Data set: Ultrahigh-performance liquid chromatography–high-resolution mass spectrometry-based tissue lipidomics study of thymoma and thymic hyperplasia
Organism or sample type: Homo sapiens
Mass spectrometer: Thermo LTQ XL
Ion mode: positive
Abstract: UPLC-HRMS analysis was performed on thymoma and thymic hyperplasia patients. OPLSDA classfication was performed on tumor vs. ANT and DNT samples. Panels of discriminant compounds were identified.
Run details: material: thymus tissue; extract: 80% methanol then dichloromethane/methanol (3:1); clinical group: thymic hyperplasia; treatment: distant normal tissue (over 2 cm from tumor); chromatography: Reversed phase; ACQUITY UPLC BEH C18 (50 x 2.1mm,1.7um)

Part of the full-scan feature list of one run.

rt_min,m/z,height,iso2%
0.03,102.127,5.4e5,-
0.07,102.127,5.6e5,-
0.15,102.127,5.8e5,-
0.15,121.122,8.3e4,-
0.22,138.055,5.5e4,-
0.26,102.127,5.7e5,-
0.29,121.122,8.9e4,-
0.31,102.127,6.5e5,-
0.36,121.122,1.1e5,-
0.42,102.127,7.3e5,-
0.44,384.348,1.7e6,2
0.44,338.342,1.0e5,-
0.47,457.437,1.1e5,-
0.47,130.159,1.0e5,-
0.47,241.204,7.9e4,-
0.47,239.149,6.2e4,-
0.49,118.086,3.2e5,-
0.49,182.104,5.1e4,-
0.51,104.107,1.6e6,-
0.51,388.255,9.0e5,-
0.51,432.281,5.5e5,-
0.51,358.202,3.0e5,-
0.51,476.307,2.3e5,-
0.51,162.113,2.0e5,-
0.51,204.124,1.6e5,-
0.51,284.208,1.5e5,-
0.51,137.046,1.4e5,-
0.51,240.181,1.0e5,-
0.51,520.332,8.4e4,-
0.51,116.070,8.2e4,-
0.51,283.176,7.9e4,-
0.51,328.233,7.8e4,-
0.51,114.066,7.3e4,-
0.51,150.113,7.1e4,-
0.51,202.181,5.8e4,-
0.52,344.229,1.2e6,-
0.52,300.203,1.0e6,-
0.52,218.212,9.5e5,-
0.52,235.181,7.3e5,-
0.52,256.176,5.6e5,-
0.52,130.159,4.3e5,-
0.52,118.086,4.0e5,-
0.52,262.239,3.2e5,-
0.52,195.123,3.0e5,-
0.52,305.158,2.9e5,-
0.52,239.150,2.6e5,-
0.52,261.132,2.5e5,-
0.52,217.105,2.1e5,-
0.52,132.102,1.9e5,-
0.52,212.150,1.8e5,-
0.52,275.132,1.8e5,25
0.52,406.330,1.7e5,-
0.52,349.184,1.5e5,-
0.52,275.213,1.2e5,-
0.52,172.134,7.3e4,-
0.52,139.050,7.2e4,-
0.54,365.158,1.8e5,-
0.54,321.132,1.3e5,-
0.54,277.106,9.2e4,-
0.54,409.183,7.7e4,-
0.55,449.350,1.2e6,1
0.55,246.244,6.6e5,-
0.55,425.137,2.9e5,-
0.55,290.270,2.1e5,-
0.55,100.075,8.8e4,-
0.55,505.411,8.8e4,-
0.55,409.162,4.8e4,-
0.57,404.208,1.2e6,1
0.57,437.193,3.1e5,-
0.57,228.196,1.8e5,-
0.57,121.122,1.6e5,-
0.57,477.379,1.4e5,-
0.57,387.181,1.2e5,-
0.57,398.241,1.1e5,-
0.57,216.160,7.9e4,-
0.57,393.273,7.4e4,-
0.58,453.168,1.9e6,2
0.58,867.371,1.9e5,13
0.58,414.216,1.7e5,-
0.58,839.338,4.9e4,-
0.60,393.287,1.8e7,2
0.60,768.542,1.9e6,4
0.60,376.260,7.3e5,-
0.60,406.352,8.0e4,-
0.61,432.239,1.2e7,3
0.61,318.301,5.7e6,1
0.61,421.318,5.5e6,1
0.61,415.213,2.5e6,1
0.61,362.327,1.4e6,1
0.61,649.527,4.1e5,5
0.61,192.139,1.6e5,-
0.61,796.568,1.5e5,12
0.61,846.441,1.1e5,19
0.61,1143.790,5.4e4,23
0.61,283.742,4.9e4,-
0.63,274.275,1.9e7,1
0.63,460.270,6.4e6,2
0.63,688.479,6.0e5,4
0.64,230.176,3.1e5,-
0.64,266.285,4.7e4,-
0.66,274.260,5.5e4,-
0.67,288.290,3.1e5,-
0.67,230.248,2.7e5,-
0.67,286.311,1.3e5,-
0.67,316.285,1.1e5,-
0.67,199.133,5.6e4,-
0.67,274.290,5.2e4,-
0.69,213.149,1.3e5,-
0.69,256.264,1.2e5,-
0.69,397.269,5.2e4,-
0.70,324.275,2.9e6,1
0.70,290.285,1.8e6,1
0.70,272.259,4.5e5,-
0.70,307.248,4.3e5,-
0.70,368.301,3.7e5,-
0.70,219.196,5.5e4,-
0.72,280.249,1.3e6,-
0.72,346.332,5.9e5,-
0.72,263.222,3.1e5,-
0.72,390.358,7.4e4,-
0.73,302.306,1.7e6,10
0.73,236.223,1.4e5,-
0.73,219.196,9.1e4,-
0.75,296.259,2.0e5,-
0.75,358.980,1.4e5,32
0.76,279.160,1.0e6,1
0.76,488.359,3.4e5,-
0.76,214.253,2.1e5,-
0.76,316.322,1.9e5,-
0.76,532.384,1.5e5,-
0.76,205.086,9.9e4,-
0.76,232.207,6.1e4,-
0.76,301.142,5.9e4,-
0.78,400.307,7.8e5,1
0.78,444.333,6.8e5,1
0.78,172.116,2.2e5,-
0.78,324.218,1.1e5,-
0.78,766.530,4.7e4,-
0.78,440.357,4.6e4,-
0.79,102.127,4.9e5,-
0.79,356.280,4.7e5,-
0.79,678.479,1.4e5,7
0.79,321.149,1.1e5,-
0.79,232.174,1.0e5,-
0.79,396.332,9.8e4,-
0.79,722.504,8.4e4,10
0.79,384.312,7.2e4,-
0.79,428.337,6.8e4,-
0.81,352.307,9.5e5,-
0.81,318.316,6.9e5,1
0.81,590.427,2.9e5,3
0.81,634.453,2.4e5,3
0.81,335.280,5.7e4,-
0.83,308.280,2.7e6,1
0.83,336.311,6.7e5,1
0.83,291.254,4.6e5,-
0.83,374.364,3.7e5,-
0.83,546.400,3.3e5,2
0.83,264.254,2.1e5,-
0.83,247.227,1.0e5,-
0.83,298.275,1.0e5,-
0.83,228.269,6.0e4,-
0.84,330.337,1.2e6,4
0.84,102.127,5.6e5,-
0.84,502.374,3.0e5,2
0.84,458.348,2.4e5,-
0.84,316.310,1.1e5,-
0.84,342.373,9.6e4,-
0.86,400.379,2.0e5,-
0.86,414.322,1.7e5,-
0.86,548.300,9.4e4,-
0.87,356.353,7.5e5,1
0.87,550.446,1.3e5,-
0.87,530.347,1.3e5,-
0.87,370.295,1.2e5,-
0.87,502.316,1.0e5,-
0.87,480.157,8.1e4,14
0.87,322.296,8.1e4,27
0.89,242.285,1.7e6,1
0.89,121.122,1.8e5,-
0.89,625.623,6.1e4,6
0.92,429.406,1.0e6,1
0.92,260.238,5.7e5,-
0.92,352.321,2.1e5,-
0.92,232.207,9.1e4,-
0.92,397.379,6.9e4,-
0.92,424.363,6.8e4,-
0.94,384.348,1.9e6,-
0.94,380.338,1.1e5,-
0.94,268.301,6.6e4,-
0.95,102.127,5.8e5,-
0.95,534.452,1.2e5,4
0.95,490.458,4.9e4,-
0.97,256.301,1.9e5,-
0.97,338.342,1.1e5,-
0.97,284.295,6.7e4,-
0.97,312.363,6.4e4,-
0.99,326.379,1.3e5,-
0.99,402.394,7.5e4,-
0.99,292.285,6.3e4,-
0.99,394.352,4.9e4,-
1.00,358.369,9.9e5,1
1.00,280.264,9.1e5,1
1.00,559.520,3.1e5,3
1.00,297.291,1.1e5,-
1.00,172.116,6.6e4,-
1.02,554.176,8.2e4,13
1.02,350.327,5.3e4,-
1.04,298.347,3.3e5,2
1.04,172.116,1.2e5,-
1.04,377.212,9.6e4,6
1.05,354.337,1.2e5,-
1.07,284.332,1.8e5,-
1.12,270.316,2.3e6,1
1.14,256.264,2.0e5,-
1.15,228.196,2.6e5,-
1.15,537.536,2.4e5,3
1.17,619.613,6.8e4,8
1.17,327.337,5.8e4,-
1.19,282.280,2.4e6,1
1.19,563.552,2.3e6,6
1.19,299.306,3.2e5,-
1.19,260.238,1.9e5,-
1.19,304.261,1.1e5,-
1.19,189.102,1.1e5,-
1.20,406.330,3.7e5,1
1.20,408.309,7.1e4,-
1.22,244.191,1.7e5,-
1.24,565.404,1.4e5,3
1.25,284.295,1.1e5,-
1.25,422.303,4.8e4,-
1.32,102.127,4.4e5,-
1.34,316.309,5.0e4,-
1.35,558.437,6.5e5,2
1.35,408.384,7.0e4,-
1.39,102.127,5.5e5,-
1.42,102.127,5.7e5,-
1.42,298.311,2.9e5,-
1.42,121.122,1.1e5,-
1.42,138.055,5.7e4,-
1.49,102.127,5.7e5,-
1.49,174.160,8.8e4,-
1.53,118.086,8.6e4,-
1.53,324.326,4.8e4,-
1.57,177.034,1.3e5,-
1.60,284.295,1.6e5,-
1.60,567.582,5.2e4,-
1.62,593.598,1.5e5,3
1.64,310.311,2.5e5,1
1.64,619.614,1.5e5,4
1.67,436.342,5.4e4,-
1.71,102.127,4.9e5,-
1.71,177.034,1.3e5,-
1.71,456.441,9.3e4,-
1.78,326.342,6.8e4,-
1.82,102.127,5.6e5,-
1.82,312.326,1.2e5,-
1.84,177.034,1.4e5,-
1.84,167.013,1.4e5,-
1.84,132.102,8.7e4,-
1.84,118.086,8.4e4,-
1.84,125.986,4.8e4,-
1.93,174.160,9.2e4,-
1.95,102.127,5.8e5,-
1.95,177.034,1.3e5,-
1.97,118.086,8.9e4,-
1.97,121.122,8.4e4,-
1.98,171.149,7.3e4,-
2.02,518.375,6.1e4,3
2.04,177.034,1.3e5,-
2.04,186.044,1.1e5,-
2.06,167.013,1.3e5,-
2.06,121.122,9.6e4,-
2.08,102.127,5.5e5,-
2.11,102.127,5.8e5,-
2.11,177.034,1.3e5,-
2.13,121.122,7.7e4,-
2.19,102.127,5.9e5,-
2.26,102.127,5.8e5,-
2.26,177.034,1.3e5,-
2.26,174.160,9.1e4,-
2.28,326.342,1.7e5,1
2.30,121.122,8.0e4,-
2.32,102.127,5.7e5,-
2.35,279.178,7.6e4,-
2.39,167.013,1.3e5,-
2.39,121.122,8.1e4,-
2.45,177.034,1.3e5,-
2.45,118.086,9.0e4,-
2.45,132.102,7.8e4,-
2.46,102.127,5.7e5,-
2.46,121.122,8.0e4,-
2.46,138.055,5.2e4,-
2.48,167.013,1.3e5,-
2.50,118.086,8.7e4,-
2.61,102.127,4.7e5,-
2.63,675.678,7.1e5,6
2.63,338.342,5.1e5,1
2.67,484.472,5.8e4,-
2.70,171.149,7.4e4,-
2.72,118.086,8.1e4,-
2.74,102.127,5.6e5,-
2.87,102.127,5.6e5,-
2.89,132.102,7.9e4,-
2.90,118.086,9.4e4,-
2.96,121.122,9.2e4,-
2.98,138.055,5.1e4,-
2.99,102.127,5.4e5,-
3.01,340.358,5.8e4,-
3.01,170.066,4.7e4,-
3.03,102.127,5.9e5,-
3.03,516.426,1.3e5,2
3.03,488.394,8.5e4,2
3.10,250.956,6.9e4,-
3.12,118.086,8.9e4,-
3.14,132.102,8.3e4,-
3.18,102.127,5.8e5,-
3.25,118.086,8.7e4,-
3.27,121.122,8.6e4,-
3.29,102.127,5.8e5,-
3.32,102.127,5.7e5,-
3.36,167.013,1.2e5,-
3.38,174.160,9.3e4,-
3.38,118.086,9.0e4,-
3.41,102.127,5.7e5,-
3.41,121.122,8.4e4,-
3.47,167.013,1.2e5,-
3.47,118.086,9.6e4,-
3.51,102.127,5.4e5,-
3.64,121.122,8.8e4,-
3.67,121.122,9.1e4,-
3.76,102.127,5.7e5,-
3.82,102.127,6.0e5,-
3.82,177.034,1.3e5,-
3.85,556.529,4.8e4,3
3.87,118.086,9.4e4,-
3.87,174.160,9.1e4,-
3.95,476.410,6.1e4,-
3.95,431.352,4.9e4,-
4.00,177.034,1.2e5,-
4.00,121.122,1.1e5,-
4.07,174.160,9.4e4,-
4.07,132.102,8.1e4,-
4.09,438.504,3.9e5,2
4.11,102.127,6.3e5,-
4.11,118.086,9.6e4,-
4.14,512.504,1.4e6,4
4.16,102.127,6.1e5,-
4.16,382.405,1.1e5,2
4.19,102.127,6.4e5,-
4.21,121.122,1.3e5,-
4.26,462.147,1.1e5,10
4.26,538.519,6.3e4,4
4.30,102.127,6.1e5,-
4.39,102.127,6.8e5,-
4.46,121.122,1.2e5,-
4.46,132.102,7.5e4,-
4.49,544.458,1.9e5,3
4.49,516.426,1.5e5,3
4.53,177.034,1.1e5,-
4.56,436.342,4.9e4,-
4.62,102.127,6.3e5,-
4.62,121.122,1.4e5,-
4.67,102.127,6.7e5,-
4.71,102.127,6.6e5,-
4.71,174.160,1.0e5,-
4.73,118.086,9.9e4,-
4.73,452.519,7.0e4,3
4.76,132.102,8.1e4,-
4.80,118.086,9.4e4,-
4.80,396.420,8.9e4,-
4.81,102.127,6.5e5,-
4.83,121.122,1.5e5,-
4.89,102.127,6.5e5,-
4.90,116.143,4.9e4,-
5.05,177.034,1.2e5,-
5.05,369.352,1.0e5,-
5.06,121.122,1.4e5,-
5.10,102.127,6.6e5,-
5.10,171.149,7.8e4,-
5.10,730.538,5.1e4,9
5.11,177.034,1.4e5,-
5.11,675.677,9.0e4,7
5.11,386.354,5.0e4,-
5.13,102.127,6.7e5,-
5.13,338.342,3.9e5,1
5.13,406.330,3.4e5,1
5.13,121.122,1.7e5,-
5.13,311.014,1.1e5,-
5.13,189.102,8.6e4,-
5.13,167.013,8.3e4,-
5.16,118.086,1.0e5,-
5.18,121.122,1.7e5,-
5.18,416.365,1.6e5,2
5.18,132.102,8.2e4,-
5.20,102.127,6.9e5,-
5.20,806.571,2.9e5,6
5.25,102.127,6.3e5,-
5.25,429.374,2.2e5,-
5.26,123.055,4.8e4,-
